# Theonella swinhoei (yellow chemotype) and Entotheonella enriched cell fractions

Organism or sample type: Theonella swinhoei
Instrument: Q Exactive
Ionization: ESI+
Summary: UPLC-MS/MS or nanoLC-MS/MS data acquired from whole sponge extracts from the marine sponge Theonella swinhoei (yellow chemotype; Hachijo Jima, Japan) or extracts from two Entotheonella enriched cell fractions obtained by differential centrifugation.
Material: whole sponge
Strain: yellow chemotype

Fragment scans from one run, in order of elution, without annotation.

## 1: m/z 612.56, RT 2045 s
175.1330 100
157.1223 41
233.1746 36
227.2001 23
282.2787 22
285.0099 14
355.0696 12
247.2419 11
265.2529 11
176.1364 11
309.2272 10
159.1378 10
291.2163 8
251.1859 7

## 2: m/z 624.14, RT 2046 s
175.1328 100
157.1224 52
283.2630 48
233.1745 34
362.1406 20
173.0719 18
231.1143 15
171.1381 9
159.1376 8
304.0969 8
264.0656 8
621.4186 7
202.0932 7
363.1405 6

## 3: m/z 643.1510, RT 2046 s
175.1330 100
362.1388 81
255.2315 80
264.0650 58
133.0860 58
299.0617 56
233.1747 55
227.2005 54
304.0963 49
157.1224 48
251.0462 47
173.0719 34
261.2213 32
420.1805 30

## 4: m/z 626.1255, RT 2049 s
175.1330 100
157.1223 47
283.2628 31
227.2002 29
233.1748 23
176.1366 6
355.0680 6
309.2274 5
285.0077 5
255.2315 5
159.1387 5
133.0864 5
320.7353 3
299.0579 3

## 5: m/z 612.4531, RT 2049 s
175.1329 100
157.1223 50
233.1749 38
227.2005 30
282.2790 27
247.2417 18
285.0098 17
265.2518 13
355.0699 11
176.1363 9
135.1168 9
159.1379 8
299.0620 7
283.2821 7

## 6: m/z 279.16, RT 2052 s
179.0001 100
149.0234 71
160.9895 47
118.9429 20
136.9533 12
150.0267 6
180.0027 6
95.0861 5
177.0050 5
81.0705 4
109.1015 4
83.0861 3
197.0109 3
263.2365 3

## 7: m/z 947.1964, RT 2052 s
175.1330 100
157.1224 59
233.1747 37
133.0861 17
429.2325 14
313.2737 13
159.1381 13
195.0831 11
176.1363 11
149.0234 11
389.1590 10
199.1692 9
173.0598 8
416.1452 7

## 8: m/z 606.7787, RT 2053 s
175.1333 100
227.2003 76
171.1380 76
157.1227 45
233.1752 24
309.2770 10
505.4152 8
199.1678 7
387.4255 6
133.0856 6
269.3395 6
176.1358 6
247.9433 5
216.8637 5

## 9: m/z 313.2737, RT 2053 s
57.0707 100
71.0862 83
95.0860 60
85.1019 58
91.0547 56
81.0706 42
159.1168 38
109.1017 36
69.0706 36
83.0862 34
57.0343 27
97.1017 24
67.0549 22
173.1325 21

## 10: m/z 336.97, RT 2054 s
149.0234 100
254.8884 30
236.8778 20
150.0267 11
295.9273 8
253.8802 6
71.0863 6
240.9095 3
226.8934 3
95.0861 3
252.8934 2
97.1017 2
89.0603 2
83.0861 2

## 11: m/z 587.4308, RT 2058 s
175.1330 100
256.2634 79
157.1224 52
167.0929 49
227.2005 38
233.1744 30
439.3948 27
228.2039 25
411.3626 24
133.0858 20
149.0234 18
304.2607 18
440.3959 17
257.2664 15

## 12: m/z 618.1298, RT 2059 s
175.1329 100
157.1222 49
233.1745 39
239.1064 17
133.0859 16
299.0605 13
149.0232 12
505.3337 12
309.2285 9
563.3737 8
159.1381 6
176.1357 6
389.2509 6
367.2681 6
